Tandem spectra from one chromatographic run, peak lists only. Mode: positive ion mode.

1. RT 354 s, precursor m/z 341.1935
strong (>30%): 105.0340 163.0753 341.1929
medium (5-30%): 95.0485 95.0856 106.0377 133.0616 135.1132 164.0849
weak (<5%): 181.0844 215.0182 285.1297

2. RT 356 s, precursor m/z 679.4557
strong (>30%): 365.1359 679.4570
medium (5-30%): 337.1041 338.1043 366.1367 367.2076
weak (<5%): 149.0568 227.1251 243.0978 321.1054 335.2198 336.2196 337.2336 338.2474 339.1089 341.1939 349.1545 351.1666 363.1171 364.1198 365.0586 365.2273 366.0663 367.1451 368.2074 369.1658 371.2078 379.1165 381.1345 383.1645 385.1873 493.2447 677.3010 677.3419 677.4436

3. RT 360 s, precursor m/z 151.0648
strong (>30%): 105.0353
medium (5-30%): 77.0391 95.0494 106.0384 149.0599
weak (<5%): 78.0420 96.0526

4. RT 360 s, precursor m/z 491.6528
strong (>30%): 149.0596 334.0952
medium (5-30%): 105.0336 150.0628 197.0118 215.0226 267.0539 285.0639 335.0975 371.0795 389.0896 475.1046 476.1076
weak (<5%): 106.0368 160.9908 179.0019 249.0430 273.0764 286.0684 336.0920 345.0641 372.0826 390.0930 477.1106

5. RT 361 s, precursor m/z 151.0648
strong (>30%): 95.0492 105.0354
medium (5-30%): 77.0390 106.0384 149.0595
weak (<5%): 78.0424 96.0527

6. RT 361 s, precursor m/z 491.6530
strong (>30%): 149.0597 334.0954
medium (5-30%): 105.0335 150.0629 197.0120 215.0227 267.0540 285.0641 335.0986 371.0792 389.0892 475.1049 476.1082
weak (<5%): 106.0372 160.9911 179.0013 249.0439 273.0762 336.0932 345.0630 372.0822 390.0930 477.1089

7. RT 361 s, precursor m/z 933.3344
strong (>30%): 619.2213 620.2247
medium (5-30%): 469.0452 621.2234 637.2310
weak (<5%): 451.0344 470.0488 622.2243 623.2165 638.2336 639.2313

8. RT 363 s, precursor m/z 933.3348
strong (>30%): 619.2213 620.2242
medium (5-30%): 469.0450 621.2223 637.2309 669.3280
weak (<5%): 373.2255 391.2331 451.0355 470.0484 621.3685 622.2236 623.2137 638.2351 660.2454 670.3301 671.4728

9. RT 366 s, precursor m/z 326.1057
strong (>30%): 105.0327 149.0586
medium (5-30%): 106.0370 150.0623 181.0369 199.0453 207.0489 225.0616 303.0721
weak (<5%): 95.0492 109.0998 153.0949 163.0219 163.0751 304.0700

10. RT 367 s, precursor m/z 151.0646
strong (>30%): 95.0487 105.0349
medium (5-30%): 77.0388 106.0380 149.0591
weak (<5%): 78.0419 96.0530

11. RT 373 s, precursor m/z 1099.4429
strong (>30%): 1099.4456
medium (5-30%): 1039.4232 1040.4288
weak (<5%): 357.2206 358.2151 417.2347 477.2538 537.2795 538.2778 563.2896 597.2952 598.3055 623.3287 783.4028 859.3538 860.3708 919.3796 920.3755 979.4053 980.3995 981.4481 1041.4254 1042.4330 1097.4410

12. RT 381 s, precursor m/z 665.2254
strong (>30%): 337.1004 351.1160
medium (5-30%): 338.1032 352.1192
weak (<5%): 335.1229 335.2152 337.2318 339.1066 353.1253 371.2042 663.4107

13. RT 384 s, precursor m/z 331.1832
strong (>30%): 149.0580
medium (5-30%): 105.0321 119.0487 150.0605 163.0735
weak (<5%): 106.0387 120.0509 151.0684 164.0772 197.0093 215.0228 331.1817

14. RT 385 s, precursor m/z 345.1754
strong (>30%): 105.0332 163.0730 289.1115 345.1753
medium (5-30%): 149.0577 164.0764 215.0407 233.0522 290.1206
weak (<5%): 106.0362 119.0482 190.9521

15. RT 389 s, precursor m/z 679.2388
strong (>30%): 337.0997 365.1299
medium (5-30%): 338.1021 366.1341
weak (<5%): 89.0570 102.0675 133.0819 163.0736 307.2576 339.0931 345.1766 348.1587 351.1186 365.2208 366.0880 367.1340 368.1476 676.3677 677.3442 677.4266

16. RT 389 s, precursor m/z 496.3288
strong (>30%): 184.0706
medium (5-30%): 104.1061 125.0008 185.0752 261.1037 478.3163 496.3315
weak (<5%): 105.1094 215.0198 233.0765 258.1076 313.2698 366.2647 493.2704

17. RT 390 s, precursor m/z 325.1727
strong (>30%): 136.9979 138.9766 156.9874
medium (5-30%): 98.9838 109.0033 110.9821 138.0031 155.0086 211.0697 213.0469 215.0207
weak (<5%): 116.9937 138.9447 160.9912 197.0115 323.1734

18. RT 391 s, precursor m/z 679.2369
strong (>30%): 337.0990 365.1303
medium (5-30%): 338.1028 366.1324
weak (<5%): 89.0583 149.0563 307.2567 335.2155 337.1912 337.2296 339.1020 367.1388 676.4322 677.3951 677.4254

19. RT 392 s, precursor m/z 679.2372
strong (>30%): 337.0991 365.1292
medium (5-30%): 338.1024 366.1327
weak (<5%): 335.2147 337.1950 337.2275 339.1062 367.1340

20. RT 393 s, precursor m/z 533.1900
strong (>30%): 105.0319 163.0729 362.1207 503.1283
medium (5-30%): 106.0350 164.0758 197.0092 215.0191 363.1237 399.1014 504.1304 505.1342 521.1370
weak (<5%): 149.0567 160.9873 178.9978 209.0604 216.0198 237.0419 255.0504 301.1021 313.0900 319.0471 341.0643 359.0753 364.1172 381.0933 400.1080 417.1129 506.1335 507.1147 522.1410

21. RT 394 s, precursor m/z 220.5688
strong (>30%): 105.0319 179.0001 197.0081 215.0194
medium (5-30%): 77.0380 95.0484 106.0351 150.9820 160.9891 168.9929 216.0228
weak (<5%): 149.9832 180.9982 209.0225 212.9817

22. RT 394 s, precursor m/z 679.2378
strong (>30%): 337.0984 365.1293
medium (5-30%): 338.1019 366.1321
weak (<5%): 335.2127 337.2268 339.1050 367.1359

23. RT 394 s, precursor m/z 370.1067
strong (>30%): 105.0321 163.0727
medium (5-30%): 106.0329 136.9962 150.9814 153.9906 209.0215 253.0113 262.9903
weak (<5%): 95.0486 130.9782 155.9811 157.0002 164.0775 168.9911 179.0005 190.9993 197.0064 212.9799 230.9905 234.9984 254.0133 357.0283 368.1413

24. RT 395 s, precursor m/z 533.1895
strong (>30%): 105.0319 163.0731 362.1203 503.1282 504.1299
medium (5-30%): 106.0351 164.0760 197.0088 215.0196 363.1236 399.1053 505.1281 521.1371
weak (<5%): 149.0571 160.9865 178.9982 198.0121 209.0575 216.0197 237.0410 255.0496 301.1089 313.0881 319.0432 341.0626 359.0723 360.0770 364.1179 381.0972 400.1089 506.1415 507.1164 522.1401 529.9615 530.2963 531.3516

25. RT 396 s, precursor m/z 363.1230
strong (>30%): 105.0315 163.0719
medium (5-30%): 106.0350 164.0752 178.9979 197.0096 215.0178
weak (<5%): 77.0380 95.0475 160.9909 198.0153 216.0242 233.0195 243.0590 255.0495 295.0814 341.0609 359.0694 361.2235

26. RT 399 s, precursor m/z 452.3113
strong (>30%): 145.1191 155.0667 163.1290
medium (5-30%): 89.0576 101.0942 105.0314 107.0681 111.0416 146.1222 149.0571 156.0723 157.0817 173.0783 217.1027 255.1528 261.1289 295.0643 317.1885 331.1472
weak (<5%): 163.0237 163.0693 164.0735 164.1348 179.0004 197.0065 199.0934 215.0173 273.1573 296.0694 311.0390 318.1881 348.1063 363.0646 449.2455 449.2812 450.2484

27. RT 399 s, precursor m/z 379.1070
strong (>30%): 105.0309 163.0725
medium (5-30%): 106.0333 164.0771
weak (<5%): 379.1039

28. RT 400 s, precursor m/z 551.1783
strong (>30%): 149.0569
medium (5-30%): 105.0317 150.0600 193.0817
weak (<5%): 163.0722

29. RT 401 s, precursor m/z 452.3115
strong (>30%): 155.0668 163.1277 331.1448
medium (5-30%): 89.0579 95.0467 105.0309 106.0345 133.0981 156.0707 157.0826 163.0754 173.0820 217.1021 255.1516 273.1592 285.0700 295.0667 313.1565 317.1866 449.2751 450.2798

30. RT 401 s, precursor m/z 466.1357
strong (>30%): 105.0319 295.0650 311.0387
medium (5-30%): 145.0124 149.0564 163.0244 163.0713 181.0353 197.0068 215.0186 267.0468 285.0593 293.0239 296.0676 312.0387 362.1190 363.0651
weak (<5%): 106.0357 179.0004 243.0580 249.0381 267.0147 286.0594 337.0579 399.1038 427.1078

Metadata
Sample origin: Homo sapiens
Mass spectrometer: maXis
Preparation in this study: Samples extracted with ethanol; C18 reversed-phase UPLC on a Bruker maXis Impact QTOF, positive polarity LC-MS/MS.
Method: C18 RP-UPLC maXis Impact positive mode
Material: skin swab
Clinical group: healthy late preterm infant
